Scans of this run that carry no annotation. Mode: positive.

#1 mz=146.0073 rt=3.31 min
质荷比  相对强度
71.9294  9
77.9889  23
86.0021  17
86.9918  100
88.8979  18
90.9490  11
94.9884  10
95.0099  84
95.9984  53
96.0161  13
104.0152  20
116.0065  33
123.9935  9
134.9240  13

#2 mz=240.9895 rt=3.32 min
质荷比  相对强度
84.9587  100
102.9709  13
120.9807  11
131.0870  5
134.9771  8
136.9605  5
138.9908  12
151.9721  7
152.9898  10
162.9730  17
173.0864  8
180.9849  47
184.9556  5
198.9993  9

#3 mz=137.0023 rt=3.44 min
质荷比  相对强度
76.9976  9
77.9857  24
86.0015  39
86.9925  77
87.9284  6
87.9969  13
95.0087  100
95.9984  74
97.0035  17
104.0147  56
108.0118  9
109.9781  5
113.0229  6
116.0106  12

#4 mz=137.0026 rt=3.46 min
质荷比  相对强度
77.9858  29
78.9932  9
85.9747  5
86.0024  48
86.9925  100
87.9339  6
87.9847  6
95.0091  74
95.9993  97
97.0070  8
98.9951  4
104.0144  59
113.0306  4
116.0091  7

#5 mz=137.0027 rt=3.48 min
质荷比  相对强度
76.9968  4
77.9878  15
86.0040  27
86.9923  55
87.9984  3
95.0085  100
95.9987  78
97.0038  10
99.0055  3
104.0145  33
105.0023  4
108.0134  5
116.0051  9
116.9985  4

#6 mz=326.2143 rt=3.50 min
质荷比  相对强度
79.0198  8
107.0872  9
131.0505  7
143.0839  6
158.0605  11
159.0068  8
172.0762  6
173.0847  66
174.0950  40
175.0936  8
186.0894  15
200.1043  22
201.1134  8
326.2126  100

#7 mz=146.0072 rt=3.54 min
质荷比  相对强度
72.9374  20
77.9852  51
86.9929  71
87.9887  17
95.0086  100
95.9985  39
99.0056  13
104.0125  72
108.9595  34
115.0074  15
116.9120  15
121.9183  17
126.9729  16
134.9190  15

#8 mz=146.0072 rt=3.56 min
质荷比  相对强度
70.9557  31
72.9338  20
76.9964  11
77.9876  10
78.9815  9
86.9917  28
88.9556  10
95.0095  100
95.9977  73
97.0104  8
104.0126  60
107.0016  11
108.9555  19
116.0034  9

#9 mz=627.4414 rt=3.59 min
质荷比  相对强度
131.0870  4
159.1153  7
171.1176  2
183.1195  3
267.1759  2
267.2113  6
285.1915  3
285.2209  15
325.2132  100
326.2158  11
343.2260  13
344.2488  2
418.2074  2

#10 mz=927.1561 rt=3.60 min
质荷比  相对强度
159.1172  69
173.1355  75
211.1476  22
267.2108  62
268.2130  23
285.2193  100
286.2281  29
359.1889  28
375.1850  28
393.1934  42
641.3898  36
643.4042  43
661.4166  83
662.4164  49

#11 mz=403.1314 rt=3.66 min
质荷比  相对强度
251.1264  5
265.1133  8
283.1234  18
301.1325  89
302.1389  13
319.1445  12
320.1490  2
325.1158  5
343.1265  41
344.1266  5
361.1373  100
362.1402  12
363.1333  3
403.1335  5

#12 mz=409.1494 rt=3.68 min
质荷比  相对强度
139.0147  3
140.9966  9
143.0127  17
143.9832  2
147.1185  2
157.0275  7
159.0080  40
253.1187  3
331.1279  10
349.1446  100
350.1431  9
351.1332  2

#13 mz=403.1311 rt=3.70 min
质荷比  相对强度
137.0141  5
165.1257  5
186.0909  5
220.0981  4
265.1042  7
283.1220  11
297.1340  4
301.1325  100
302.1361  12
319.1446  15
325.1137  4
343.1240  41
361.1363  97
362.1403  9

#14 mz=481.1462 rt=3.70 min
质荷比  相对强度
109.1097  3
147.0788  3
265.1127  3
283.1214  8
301.1323  73
302.1341  12
319.1436  18
325.1196  7
343.1263  35
361.1356  100
362.1379  14
363.1363  7
403.1312  28
421.1392  8

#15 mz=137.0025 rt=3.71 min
质荷比  相对强度
69.9828  4
77.9879  21
86.0034  52
86.9924  81
87.9957  16
89.9979  7
94.9728  8
95.0087  100
95.9990  68
97.0009  10
103.9926  4
104.0154  60
118.9467  6
120.9581  6

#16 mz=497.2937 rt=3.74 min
质荷比  相对强度
107.0861  37
117.0687  29
131.0854  92
145.1039  45
147.1185  42
161.0608  54
187.1147  40
187.1493  52
203.1445  100
221.1537  40
231.1379  56
249.1483  80
299.1999  67
300.2088  40

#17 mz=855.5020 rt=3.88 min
质荷比  相对强度
121.1021  4
123.0421  3
149.0978  5
169.1124  3
225.1642  3
253.1942  6
254.2019  3
299.2017  16
300.2021  5
339.1948  10
439.2458  100
440.2483  25
441.2611  21
442.2627  3

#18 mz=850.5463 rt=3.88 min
质荷比  相对强度
93.0707  4
107.0866  6
133.0649  5
159.1154  4
169.1026  4
217.1205  4
225.1619  13
243.1405  9
253.1605  11
253.1956  22
271.1679  5
281.1891  7
299.2013  100
300.2049  17

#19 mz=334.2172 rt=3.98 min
质荷比  相对强度
82.0054  6
91.0553  21
101.9463  7
137.9720  9
155.9797  10
157.0234  7
159.0688  24
173.0857  20
186.0904  80
187.1024  14
198.0850  7
200.1066  14
215.9875  18
334.2173  100

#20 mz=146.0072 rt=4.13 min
质荷比  相对强度
77.9871  20
82.0081  12
86.9892  11
87.9098  6
87.9896  11
95.0084  100
104.0138  33
115.9185  18
115.9674  4
118.9921  11
125.9600  4

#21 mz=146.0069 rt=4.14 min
质荷比  相对强度
70.9483  15
70.9612  16
72.9897  21
77.0029  20
77.9853  21
78.9924  25
86.0028  14
86.9877  11
95.0096  100
95.9823  11
95.9995  56
104.0108  44
134.9246  10
136.9230  13

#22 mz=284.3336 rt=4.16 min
质荷比  相对强度
91.0555  4
117.0696  17
129.0699  9
131.0875  12
142.0790  7
143.0877  6
145.1025  4
155.0959  5
156.0951  4
159.1167  9
167.0849  5
173.1343  9
199.1497  5
284.3316  100

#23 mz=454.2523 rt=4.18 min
质荷比  相对强度
134.0604  37
144.0812  7
156.0821  6
157.0883  9
169.0768  23
170.0844  19
171.0924  100
172.0962  5
302.1284  27
303.1365  17
304.1390  5
321.1973  20
382.1924  11
454.2489  42

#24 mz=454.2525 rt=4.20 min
质荷比  相对强度
106.0628  5
134.0606  52
154.0692  6
157.0881  9
169.0755  30
170.0837  17
171.0922  100
172.0936  11
274.1309  6
302.1308  21
303.1320  19
321.1975  24
382.1930  9
454.2502  39

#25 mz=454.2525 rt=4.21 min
质荷比  相对强度
134.0611  50
144.0834  7
154.0662  6
157.0905  7
169.0763  24
170.0852  20
171.0927  100
172.0955  8
249.1391  7
302.1281  28
303.1342  18
321.1974  19
382.1949  6
454.2509  42

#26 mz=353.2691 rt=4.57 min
质荷比  相对强度
79.0196  17
85.0430  7
99.0618  9
101.0420  15
102.0405  13
111.0525  12
117.0651  7
117.9586  7
129.0704  9
187.0986  8
217.0262  13
331.3110  8
349.3109  17
353.2663  100

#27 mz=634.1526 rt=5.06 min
质荷比  相对强度
178.1233  3
228.0378  3
233.1306  2
243.0856  2
248.1296  2
304.1533  4
356.0463  2
359.0539  3
367.2556  2
427.2899  2
493.3358  2
531.1159  2
582.4290  2
634.1542  100

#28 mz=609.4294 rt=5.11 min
质荷比  相对强度
105.0586  1
147.0450  1
149.0489  1
284.9991  1
307.8969  1
311.2969  1
323.1955  2
324.2024  1
325.2127  2
400.2997  1
523.2648  1
551.3569  1
607.4667  1
609.4311  100

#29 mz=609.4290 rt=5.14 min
质荷比  相对强度
175.1225  3
198.0532  3
240.8975  4
248.1109  3
262.1128  3
275.8912  4
283.2632  3
310.2944  4
323.1607  3
325.2168  10
355.0697  3
373.2505  4
573.2562  4
609.4295  100

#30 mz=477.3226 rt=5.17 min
质荷比  相对强度
109.0981  2
176.0209  2
207.0703  2
220.1335  2
265.0613  2
269.1457  2
283.2625  4
291.1603  2
309.1301  2
345.1413  2
365.1926  18
463.2650  2
473.4827  2
477.3210  100

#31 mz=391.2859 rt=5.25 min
质荷比  相对强度
81.0696  8
88.0707  13
114.0888  9
118.9412  10
147.1204  9
149.0237  100
167.0347  13
184.8920  15
187.0074  8
213.1718  8
279.1581  10
312.3214  16
313.3344  29
383.3974  10

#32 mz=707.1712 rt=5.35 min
质荷比  相对强度
225.0672  1
231.9721  1
286.0098  1
288.0078  1
299.0680  1
301.0607  1
340.3741  1
356.0687  1
357.0666  1
362.0262  1
434.0783  1
449.1235  1
692.4509  1
707.1714  100

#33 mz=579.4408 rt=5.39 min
质荷比  相对强度
149.0958  2
239.1573  2
258.1158  3
283.2856  3
327.3388  2
355.0920  2
376.8188  2
413.2044  2
421.2643  2
437.3998  2
444.3156  2
518.3783  2
577.9073  2
579.4418  100

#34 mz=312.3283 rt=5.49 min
质荷比  相对强度
144.0820  6
158.0600  6
160.0628  4
171.1190  5
172.9093  5
173.0841  22
183.0171  6
186.0918  61
187.0957  27
214.1197  9
234.1909  5
246.1134  5
268.0367  5
312.3279  100

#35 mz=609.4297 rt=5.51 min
质荷比  相对强度
89.0577  1
115.1083  1
149.0617  1
165.0557  1
219.9550  1
323.2007  1
325.2162  1
340.1936  2
361.0031  1
503.1334  1
537.9935  1
556.4486  1
573.4135  1
609.4309  100

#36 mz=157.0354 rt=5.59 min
质荷比  相对强度
74.9376  10
78.0141  3
79.0203  100
92.9470  11
115.9641  5

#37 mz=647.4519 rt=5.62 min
质荷比  相对强度
173.0790  2
293.0784  2
334.3163  2
348.3074  2
409.3205  2
423.1987  9
517.3240  3
535.3295  15
536.3254  3
546.9627  2
586.9689  2
587.5582  2
603.3753  1
647.4507  100

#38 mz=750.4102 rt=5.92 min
质荷比  相对强度
331.1466  3
333.0685  3
387.2044  4
521.2278  2
653.3200  3
693.3582  16
694.3571  7
695.3483  8
709.3837  100
710.3853  40
711.3137  3
711.3821  33
712.3836  4

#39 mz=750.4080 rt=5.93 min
质荷比  相对强度
147.1177  3
331.1463  3
333.0677  3
653.3179  3
693.3499  14
694.3593  6
695.3553  3
709.3836  100
710.3873  36
711.3832  33
712.3849  3

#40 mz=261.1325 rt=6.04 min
质荷比  相对强度
92.9488  5
96.9861  6
103.0519  4
110.9570  5
116.9625  4
129.0757  4
156.9829  4
161.1008  5
170.9937  18
194.0112  6
210.8902  7
228.8950  6
256.8930  5
261.1303  100

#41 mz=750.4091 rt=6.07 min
质荷比  相对强度
147.1152  2
331.1488  4
333.0704  3
387.2079  4
489.1757  2
653.3182  2
693.3550  16
694.3564  5
695.3483  6
709.3847  100
710.3864  32
711.3845  31
712.3890  3

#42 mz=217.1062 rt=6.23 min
质荷比  相对强度
94.9008  6
141.1005  17
149.0218  10
155.0636  8
171.0905  9
194.9176  8
217.1051  100

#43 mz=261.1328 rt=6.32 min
质荷比  相对强度
105.0395  12
107.0508  5
110.9557  5
133.0691  6
135.0944  4
137.9332  5
152.9910  6
154.9678  5
170.9953  15
189.0981  4
190.9940  9
194.0109  9
228.8970  8
261.1322  100

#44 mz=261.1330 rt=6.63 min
质荷比  相对强度
95.0524  7
100.9411  5
105.0720  7
109.0269  5
145.0503  5
150.0630  5
156.9661  6
170.9963  12
174.0981  5
190.9878  5
194.0107  10
219.8861  6
228.8963  9
261.1298  100

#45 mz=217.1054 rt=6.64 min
质荷比  相对强度
80.9519  4
94.0446  12
118.9663  5
130.0813  5
135.9231  4
148.9662  4
151.9411  12
157.0065  9
177.1532  4
217.1050  100

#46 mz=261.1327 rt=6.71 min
质荷比  相对强度
115.9664  6
124.9390  7
132.9174  5
134.9806  5
146.0738  5
146.9555  4
147.0805  11
158.9477  5
161.0980  6
170.9940  10
172.9986  6
251.9105  7
256.8889  5
261.1289  100

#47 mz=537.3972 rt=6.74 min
质荷比  相对强度
148.9371  4
219.0072  3
249.0448  3
256.2621  3
281.3535  3
282.2767  23
299.3131  8
330.8515  5
337.8046  3
366.4171  4
369.1589  3
489.9955  3
521.0812  4
537.3986  100

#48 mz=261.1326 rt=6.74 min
质荷比  相对强度
105.0695  5
115.0602  8
123.0472  4
129.0729  5
146.0747  5
154.9452  4
166.9877  4
170.9969  11
173.9598  3
192.8777  7
192.9735  4
194.0118  6
246.8378  5
261.1307  100

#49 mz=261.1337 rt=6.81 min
质荷比  相对强度
94.9511  2
107.0500  3
124.9332  2
133.9558  3
137.1015  3
147.0815  4
152.9423  4
152.9845  3
170.9957  12
179.0932  3
189.1028  2
192.9636  3
194.0127  4
261.1324  100

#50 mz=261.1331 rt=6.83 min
质荷比  相对强度
95.0449  4
105.0707  11
116.9713  5
131.0666  4
133.9779  4
152.9919  6
165.1169  6
170.9947  11
178.9380  4
192.8775  5
194.0073  4
206.0915  4
210.8792  6
261.1325  100

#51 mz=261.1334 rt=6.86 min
质荷比  相对强度
107.0501  5
115.9680  5
126.9675  5
130.9491  5
138.1116  6
148.1229  9
152.9792  4
156.9665  4
170.9953  8
190.9824  5
194.0147  4
210.8868  5
228.8965  12
261.1304  100

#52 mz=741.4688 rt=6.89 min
质荷比  相对强度
251.0479  11
307.1078  10
327.0797  11
383.1406  33
439.2031  63
440.2107  12
495.2666  88
496.2730  18
551.3328  51
607.3953  48
608.3978  16
663.4573  100
664.4601  28
685.4496  9

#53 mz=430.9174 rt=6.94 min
质荷比  相对强度
90.9762  64
115.0560  7
119.0828  6
150.9890  5
158.9412  6
158.9646  100
162.9987  8
196.1083  30
226.9517  80
227.9547  14
295.1137  6
362.2112  7
366.1896  5
371.1785  6

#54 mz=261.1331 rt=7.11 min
质荷比  相对强度
92.9447  9
115.9627  5
116.9731  7
123.0691  4
146.0704  4
152.9571  4
154.9471  6
159.1193  4
170.9937  6
189.0908  4
191.0012  4
194.0124  14
228.9000  5
261.1295  100

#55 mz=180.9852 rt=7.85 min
质荷比  相对强度
72.9366  22
74.9515  22
79.0200  76
88.9517  22
90.9488  51
97.9665  30
100.9414  20
102.9147  26
108.9566  38
120.9242  52
140.9534  26
152.9530  100
153.9625  41
162.9503  19

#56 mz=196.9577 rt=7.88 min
质荷比  相对强度
72.9378  14
78.9987  12
79.0176  16
90.9487  16
98.0616  12
132.9523  15
134.9567  100
137.9414  16
141.9563  12
150.9516  16
152.9669  14
168.9618  13
174.8839  14
191.8818  13

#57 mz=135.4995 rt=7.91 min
质荷比  相对强度
71.9383  10
77.0008  16
77.9852  20
86.0036  15
86.9912  39
87.9030  14
90.9475  21
95.0088  100
95.1328  12
95.9986  62
99.0031  12
100.9432  17
104.0130  20
108.9587  25

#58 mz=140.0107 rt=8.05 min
质荷比  相对强度
78.9962  28
80.9908  32
91.9984  11
97.0060  70
99.0014  100
105.1012  12
106.9893  10
109.0101  10
110.0091  30
117.0100  23
119.0085  12
124.9648  54
125.0005  13
127.9515  14

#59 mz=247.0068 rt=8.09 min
质荷比  相对强度
90.9013  6
125.0013  28
140.9976  14
143.0125  41
143.9834  41
153.8949  17
159.0074  100
168.9181  21
168.9922  40
171.9033  34
186.9281  44
187.0031  72
189.9142  7
204.9376  8

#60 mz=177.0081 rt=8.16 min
质荷比  相对强度
76.9987  8
86.0027  24
86.9969  17
87.9969  7
95.0092  100
96.0036  29
97.0048  13
104.0140  66
105.0117  16
116.0066  23
117.0044  22
117.9988  7
125.0124  9
147.0063  7

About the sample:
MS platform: Maxis II HD Bruker q-TOF
Study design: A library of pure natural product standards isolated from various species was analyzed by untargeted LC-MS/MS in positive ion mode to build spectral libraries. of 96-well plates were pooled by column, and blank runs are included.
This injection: run type: standard
Study: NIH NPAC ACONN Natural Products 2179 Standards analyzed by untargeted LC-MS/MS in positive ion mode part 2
